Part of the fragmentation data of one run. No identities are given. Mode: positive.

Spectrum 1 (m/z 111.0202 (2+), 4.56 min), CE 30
69.9937,6;
78.9990,52;
79.9967,4;
83.9968,14;
88.0043,37;
89.0018,3;
90.5070,100;
91.0091,6;
91.5047,9;
99.5123,78;
100.0141,5;
100.5099,7;
111.0203,54;
115.9642,15;
131.5333,3;
133.9748,10;
138.9801,9

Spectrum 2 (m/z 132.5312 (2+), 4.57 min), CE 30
79.9967,11;
86.0964,100;
87.0997,6;
89.0020,17;
90.5070,8;
91.0089,9;
91.5046,62;
92.0059,6;
99.5122,9;
100.0141,9;
100.5099,67;
101.0110,7;
111.0202,9;
111.5219,11;
112.0179,71;
112.5190,9;
113.0166,4;
132.5311,6

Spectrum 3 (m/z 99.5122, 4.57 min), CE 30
48.0320,33;
58.0290,54;
69.0334,100;
72.0443,42;
82.0654,39;
83.0853,46;
96.0348,40

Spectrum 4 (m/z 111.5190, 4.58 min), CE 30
42.0339,27;
69.9937,8;
70.9916,3;
78.9990,100;
79.9967,35;
83.9968,22;
84.9944,9;
88.0043,72;
89.0019,26;
91.0092,9;
93.0019,4;
97.0095,4;
97.9999,8;
100.0140,11

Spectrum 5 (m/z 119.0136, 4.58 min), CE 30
72.0809,55;
73.0841,100;
91.0546,22;
108.0225,15

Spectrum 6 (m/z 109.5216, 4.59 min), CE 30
42.0338,15;
68.9934,10;
77.0011,6;
77.9987,100;
82.9965,6;
86.0064,4;
87.0040,75;
89.0083,36;
90.0086,4;
98.0136,20

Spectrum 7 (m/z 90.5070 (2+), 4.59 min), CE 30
44.0495,100;
78.9990,4;
88.0041,6;
90.5070,3

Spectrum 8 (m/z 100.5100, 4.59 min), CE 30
59.0604,100;
60.0443,16

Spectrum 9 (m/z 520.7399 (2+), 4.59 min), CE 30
109.1014,21;
129.0548,65;
147.0654,13;
149.1326,13;
161.1329,17;
203.1796,21;
264.2682,72;
279.0012,61;
291.0017,25;
365.0369,33;
423.3632,13;
425.0572,39;
575.3245,16;
629.3351,68;
630.3376,22;
647.3455,22;
691.3374,100;
692.3361,28

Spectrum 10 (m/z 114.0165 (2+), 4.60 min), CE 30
68.0494,22;
81.4969,9;
81.9955,35;
86.0600,23;
90.0006,9;
90.5023,11;
91.0005,74;
93.0047,29;
93.5033,93;
96.0445,14;
101.5086,14;
102.0102,20;
102.5085,100;
103.0104,10;
114.0166,92;
121.9567,11;
139.9672,9;
144.9723,7

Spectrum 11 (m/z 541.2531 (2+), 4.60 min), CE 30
129.0552,34;
133.0863,37;
182.6170,17;
203.1795,19;
230.3492,14;
252.4837,16;
279.0033,23;
365.0368,27;
408.3277,17;
425.0587,33;
574.9126,14;
602.8655,16;
629.3331,19;
642.2291,15;
644.0923,16;
691.3359,100;
692.3393,40;
929.4537,15

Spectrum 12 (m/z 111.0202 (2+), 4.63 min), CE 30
69.9936,7;
78.9990,51;
79.9966,5;
83.9968,14;
88.0042,39;
89.0018,3;
90.5069,100;
91.0091,7;
91.5046,8;
99.5122,78;
100.0141,5;
100.5098,6;
111.0202,53;
115.9640,14;
131.5336,3;
133.9746,9;
138.9800,9

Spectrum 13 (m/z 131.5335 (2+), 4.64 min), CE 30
69.9936,3;
78.9990,15;
86.0965,53;
88.0043,20;
90.5070,91;
91.0088,6;
91.5046,10;
99.5122,93;
100.0141,6;
100.5099,10;
111.0202,100;
111.5219,8;
112.0178,11;
115.9641,4;
131.5335,9;
133.9746,4;
138.9801,4

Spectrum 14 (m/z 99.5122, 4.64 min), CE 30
69.0332,100;
83.0647,49

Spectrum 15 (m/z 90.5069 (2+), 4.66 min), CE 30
44.0495,100;
56.1077,5;
70.8804,4;
96.0558,4;
123.7052,6;
131.5386,5;
146.7657,5

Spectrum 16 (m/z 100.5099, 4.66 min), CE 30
59.0604,100;
60.0444,12

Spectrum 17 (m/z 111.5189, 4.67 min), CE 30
42.0338,24;
69.9937,11;
70.9918,4;
78.9990,100;
79.9967,35;
83.9968,30;
84.9944,9;
88.0043,72;
89.0019,26;
91.0090,9;
93.0018,5;
97.9996,8;
100.0139,8

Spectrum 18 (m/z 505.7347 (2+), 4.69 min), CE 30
129.0547,90;
135.1173,15;
248.9889,18;
395.0489,16;
571.3250,18;
575.3212,23;
595.2909,11;
608.8788,11;
627.3134,19;
629.3339,100;
630.3401,31;
645.3309,22;
647.3406,38;
670.3545,24;
689.3166,22;
691.3370,98;
692.3363,30;
732.3629,11

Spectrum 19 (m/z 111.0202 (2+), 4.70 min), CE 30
69.9936,8;
78.9990,50;
79.9967,5;
83.9968,13;
88.0043,34;
90.5070,100;
91.0090,6;
91.5047,8;
97.9998,4;
99.5122,79;
100.0140,5;
100.5097,6;
111.0202,52;
115.9641,13;
133.9746,9;
138.9800,9

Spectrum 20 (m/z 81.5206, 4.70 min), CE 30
54.0339,100;
70.0125,32

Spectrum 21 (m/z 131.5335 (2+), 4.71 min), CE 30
69.9936,4;
78.9990,15;
86.0965,43;
88.0043,19;
90.5070,93;
91.0089,5;
91.5047,10;
99.5122,91;
100.0141,6;
100.5099,10;
111.0202,100;
111.5219,9;
112.0179,11;
115.9641,4;
131.5335,8;
133.9747,4;
138.9801,4

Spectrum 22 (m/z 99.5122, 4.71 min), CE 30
58.0290,83;
64.9137,61;
69.0336,100;
83.0852,95

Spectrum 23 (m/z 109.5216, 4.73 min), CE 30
42.0338,17;
68.9934,10;
77.0010,6;
77.9988,100;
82.9967,5;
86.0064,6;
87.0040,76;
89.0083,40;
90.0084,3;
98.0136,21

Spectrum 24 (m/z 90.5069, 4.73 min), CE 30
44.0495,100;
51.4165,3;
66.9130,4

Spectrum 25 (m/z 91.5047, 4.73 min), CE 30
44.0494,79;
45.0528,100;
69.1771,76

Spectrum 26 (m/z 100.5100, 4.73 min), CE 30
59.0604,100;
60.0444,17

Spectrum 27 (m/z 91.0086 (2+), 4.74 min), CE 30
44.0496,88;
125.3595,97;
134.3395,100;
140.8861,80

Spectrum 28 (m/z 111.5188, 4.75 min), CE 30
42.0338,29;
69.9937,10;
70.9918,4;
78.9990,100;
79.9967,40;
83.9968,33;
84.9945,11;
88.0043,72;
89.0020,28;
91.0087,13;
93.0020,5;
97.9996,7;
98.0072,3;
100.0139,6

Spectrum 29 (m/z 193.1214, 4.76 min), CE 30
53.9832,29;
57.0700,99;
104.0370,32;
118.0862,100;
125.9640,43;
128.9634,33;
133.0657,36;
133.1018,43;
134.0675,35;
151.9805,42;
169.9918,37;
175.1480,77;
193.1211,64

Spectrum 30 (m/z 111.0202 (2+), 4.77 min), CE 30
69.9936,7;
78.9990,49;
79.9967,4;
83.9967,12;
88.0043,35;
90.5069,100;
91.0089,6;
91.5047,8;
97.9997,3;
99.5122,72;
100.0138,4;
100.5098,7;
111.0202,51;
115.9641,13;
131.5334,4;
133.9744,8;
138.9800,9

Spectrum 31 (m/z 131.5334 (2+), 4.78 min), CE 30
69.9936,4;
78.9990,16;
86.0964,44;
88.0042,19;
90.5069,95;
91.0089,6;
91.5046,11;
99.5122,94;
100.0140,6;
100.5098,11;
111.0202,100;
111.5218,9;
112.0178,12;
115.9640,5;
131.5334,9;
133.9745,4;
138.9800,5

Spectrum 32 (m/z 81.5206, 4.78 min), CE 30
40.0181,27;
51.9420,17;
54.0310,17;
54.0338,100

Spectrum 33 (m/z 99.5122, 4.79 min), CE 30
58.0290,100;
69.0334,86

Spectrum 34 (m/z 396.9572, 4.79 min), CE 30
57.0331,1;
95.0856,2;
106.0597,2;
226.9346,2;
242.0564,2;
278.9142,2;
280.2632,1;
298.2738,2;
315.9407,1;
368.9609,2;
396.9568,100

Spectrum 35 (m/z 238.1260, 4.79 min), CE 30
238.1259,100;
238.2849,1

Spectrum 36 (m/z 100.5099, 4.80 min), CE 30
59.0604,100;
60.0445,12

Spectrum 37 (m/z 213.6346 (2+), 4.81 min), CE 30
57.0698,37;
69.0700,6;
71.0856,14;
150.5772,7;
172.6083,100;
173.1100,18;
181.6136,16;
193.1213,66;
193.6233,13;
204.0524,9;
213.6352,19;
216.0533,7;
217.0600,9;
218.0682,9;
230.0679,6;
284.1151,7;
286.1309,7;
298.1301,7

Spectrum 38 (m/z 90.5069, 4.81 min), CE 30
40.2412,3;
41.8735,4;
44.0495,100;
75.7795,4;
80.6148,4

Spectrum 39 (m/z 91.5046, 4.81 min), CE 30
45.0529,100;
60.6636,86;
67.5463,62;
77.9154,69

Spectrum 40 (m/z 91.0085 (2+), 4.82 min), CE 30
44.6125,90;
48.1152,84;
51.1507,86;
51.5202,87;
55.1845,83;
63.6539,81;
65.5255,85;
74.3487,87;
83.1296,88;
83.2169,83;
87.2336,86;
94.6903,81;
102.1539,100;
106.9673,83;
111.2605,81;
125.1903,82;
155.4627,80;
168.2943,82

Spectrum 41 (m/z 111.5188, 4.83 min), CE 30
42.0338,26;
69.9936,10;
70.9918,4;
78.9989,100;
79.9967,35;
83.9968,30;
84.9945,11;
88.0042,64;
89.0019,24;
91.0089,10;
93.0021,5;
97.0094,5;
97.9999,8;
100.0139,9

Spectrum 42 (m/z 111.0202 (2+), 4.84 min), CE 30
69.9936,6;
78.9989,48;
79.9967,5;
83.9967,15;
88.0042,31;
90.5069,100;
91.0089,5;
91.5046,9;
97.9998,4;
99.5122,75;
100.0141,4;
100.5098,6;
111.0202,57;
115.9640,15;
131.5336,5;
133.9746,8;
138.9802,9

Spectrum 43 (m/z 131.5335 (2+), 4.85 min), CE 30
69.9935,4;
78.9989,16;
86.0964,37;
88.0042,18;
90.5069,97;
91.0088,6;
91.5046,10;
99.5122,90;
100.0140,6;
100.5098,10;
111.0201,100;
111.5218,9;
112.0178,12;
115.9640,4;
131.5334,9;
133.9745,3;
138.9800,4

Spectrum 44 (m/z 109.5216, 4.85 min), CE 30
42.0338,18;
68.9935,11;
77.0010,5;
77.9987,100;
82.9965,5;
86.0063,4;
87.0040,72;
89.0083,41;
90.0089,4;
98.0135,23

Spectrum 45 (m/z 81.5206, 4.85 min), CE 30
40.0181,16;
41.9173,14;
54.0338,100;
70.0125,15

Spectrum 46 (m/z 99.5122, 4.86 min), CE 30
45.0054,48;
52.9898,42;
53.9072,49;
58.0291,100;
69.0331,72

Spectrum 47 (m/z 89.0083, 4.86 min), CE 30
42.0338,30;
44.0495,96;
45.0334,32;
46.0652,89;
72.0444,100;
77.9989,45;
87.0042,44

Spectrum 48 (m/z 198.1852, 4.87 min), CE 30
83.0855,1;
198.1851,100

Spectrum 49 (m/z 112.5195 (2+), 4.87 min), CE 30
70.9913,6;
79.9967,51;
80.4977,3;
80.9955,7;
84.9945,13;
89.0020,44;
90.0006,5;
91.5046,100;
92.0059,12;
92.5033,14;
100.5099,73;
101.0112,8;
101.5086,11;
112.5192,9;
117.9595,16;
132.5311,4;
135.9701,9;
140.9754,10

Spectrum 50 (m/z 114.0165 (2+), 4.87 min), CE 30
68.0495,10;
81.9952,5;
86.0600,7;
90.0008,4;
90.5025,4;
91.0005,23;
92.5033,4;
93.0048,7;
93.5032,26;
101.5087,6;
102.0104,9;
102.5085,41;
103.0100,4;
114.0165,100;
133.5299,5;
134.0315,5;
134.5297,23;
135.0310,4

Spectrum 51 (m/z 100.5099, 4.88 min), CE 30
59.0604,100;
60.0445,12

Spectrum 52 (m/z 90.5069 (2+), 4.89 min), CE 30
44.0495,100;
54.6992,4;
65.7039,4;
78.1657,4;
80.5064,4;
151.3740,4

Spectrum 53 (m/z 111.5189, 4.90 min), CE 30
42.0338,24;
69.9937,12;
70.9918,4;
78.9990,100;
79.9967,42;
83.9968,28;
84.9946,10;
88.0043,58;
89.0020,25;
91.0089,10;
93.0021,4;
97.0096,3;
97.9999,8;
98.9976,3;
100.0140,8

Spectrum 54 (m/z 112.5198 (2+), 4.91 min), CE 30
70.9913,7;
79.9967,47;
80.9954,7;
84.9945,12;
89.0019,38;
90.0007,6;
91.5046,100;
92.0058,11;
92.5033,14;
100.5099,74;
101.0108,7;
101.5086,11;
112.5191,7;
117.9595,13;
132.5311,4;
135.9701,9;
140.9755,9

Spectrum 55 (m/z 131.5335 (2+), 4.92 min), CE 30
69.9936,4;
78.9989,13;
86.0964,30;
88.0042,17;
90.5069,90;
91.0089,5;
91.5046,11;
99.5122,84;
100.0141,5;
100.5098,9;
111.0202,100;
111.5219,9;
112.0179,11;
115.9641,4;
131.5335,9;
133.9746,3;
138.9800,4

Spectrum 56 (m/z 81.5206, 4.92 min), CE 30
40.0181,22;
54.0338,100

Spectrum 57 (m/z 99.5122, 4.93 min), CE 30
58.0289,74;
69.0335,100;
72.0809,54;
83.0126,56

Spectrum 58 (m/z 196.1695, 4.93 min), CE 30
57.0699,14;
92.9666,8;
108.9620,2;
110.9771,3;
113.9406,6;
125.9638,2;
126.9718,5;
131.9507,4;
132.9108,1;
137.9642,1;
139.9878,2;
141.0002,3;
149.9877,2;
154.9667,9;
167.9982,1;
172.9776,2;
178.9904,2;
196.1696,100

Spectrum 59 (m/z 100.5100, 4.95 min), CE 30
59.0604,100;
60.0446,11

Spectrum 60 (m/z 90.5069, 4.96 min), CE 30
42.4053,4;
44.0495,100

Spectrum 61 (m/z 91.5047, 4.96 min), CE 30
54.1907,100;
55.1702,86

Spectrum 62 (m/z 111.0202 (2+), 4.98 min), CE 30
69.9936,6;
78.9990,42;
79.9968,4;
83.9968,14;
88.0043,30;
90.5070,100;
91.0091,5;
91.5046,7;
97.9998,4;
99.5122,66;
100.0141,4;
100.5100,6;
111.0202,55;
115.9641,13;
131.5335,4;
133.9745,6;
138.9801,8

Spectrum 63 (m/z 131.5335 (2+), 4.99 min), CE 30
69.9936,4;
78.9990,16;
86.0964,33;
88.0042,17;
90.5069,96;
91.0089,6;
91.5046,11;
99.5122,86;
100.0141,5;
100.5099,9;
111.0202,100;
111.5219,9;
112.0178,12;
115.9641,5;
131.5334,10;
133.9747,3;
138.9800,4

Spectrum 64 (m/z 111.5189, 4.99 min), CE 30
42.0339,25;
69.9937,12;
70.9918,3;
78.9990,100;
79.9967,41;
83.9968,37;
84.9945,12;
88.0043,63;
89.0018,19;
91.0091,11;
93.0022,7;
98.0000,8;
98.9976,4;
100.0144,8

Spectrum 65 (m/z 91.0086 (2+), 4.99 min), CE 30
44.0496,100;
44.2135,70;
45.5066,71;
45.9018,95;
62.1056,81;
72.8724,85;
115.9000,77;
140.2293,98

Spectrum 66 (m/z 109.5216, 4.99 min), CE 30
42.0338,17;
68.9934,11;
77.0011,6;
77.9987,100;
82.9966,5;
86.0064,4;
87.0040,66;
89.0083,44;
90.0082,6;
98.0135,26

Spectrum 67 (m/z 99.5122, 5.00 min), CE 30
58.0290,100;
69.0338,79;
83.0855,77

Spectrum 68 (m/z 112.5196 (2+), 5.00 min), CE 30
70.9913,8;
79.9967,50;
80.4978,4;
80.9954,7;
84.9944,12;
89.0020,41;
90.0007,5;
91.5047,100;
92.0055,11;
92.5034,12;
100.5099,75;
101.0110,9;
101.5087,11;
112.5191,9;
117.9596,15;
132.5311,4;
135.9701,8;
140.9757,8

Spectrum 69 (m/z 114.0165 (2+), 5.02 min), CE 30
68.0495,14;
80.9956,8;
81.9954,36;
86.0603,15;
90.0007,14;
91.0005,62;
92.5032,15;
93.0053,18;
93.5033,81;
96.0444,11;
101.5085,15;
102.0104,25;
102.5085,90;
114.0166,100;
121.9567,7;
134.5300,12;
139.9672,8;
144.9728,8

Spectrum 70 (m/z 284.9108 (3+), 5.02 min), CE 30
95.0856,5;
98.9616,4;
109.1013,3;
116.9723,15;
139.9880,8;
202.8587,4;
215.8891,33;
220.8679,15;
230.8634,3;
233.8998,52;
238.8802,10;
239.1492,3;
243.8841,100;
256.9158,30;
261.8949,44;
284.9107,45

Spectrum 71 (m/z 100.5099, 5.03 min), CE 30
59.0604,100;
60.0445,11

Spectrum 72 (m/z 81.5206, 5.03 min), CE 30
40.0183,23;
42.0338,14;
54.0338,100;
54.0815,14

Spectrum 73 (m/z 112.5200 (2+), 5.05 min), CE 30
70.9913,8;
79.9967,53;
80.9954,7;
84.9945,14;
89.0020,34;
90.0006,5;
91.5046,100;
92.0058,11;
92.5034,15;
98.9977,3;
100.5099,75;
101.0111,9;
101.5085,11;
112.5191,9;
117.9595,15;
132.5311,5;
135.9700,9;
140.9754,8

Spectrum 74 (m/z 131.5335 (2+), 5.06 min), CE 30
69.9936,4;
78.9989,17;
86.0964,31;
88.0042,16;
90.5069,100;
91.0089,6;
91.5046,11;
99.5121,85;
100.0141,5;
100.5098,9;
111.0201,99;
111.5218,10;
112.0178,13;
115.9640,4;
131.5334,10;
133.9746,4;
138.9799,5

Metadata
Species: Lacticaseibacillus casei
Acquired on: Thermo Orbitrap Exploris 120
Run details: time: 2 hours; method: positive ion mode, reversed phase; material: bacterial cells; dose: 1.5 mM; medium: MRS; genotype: wild type; treatment: hydrogen peroxide oxidative stress
Project: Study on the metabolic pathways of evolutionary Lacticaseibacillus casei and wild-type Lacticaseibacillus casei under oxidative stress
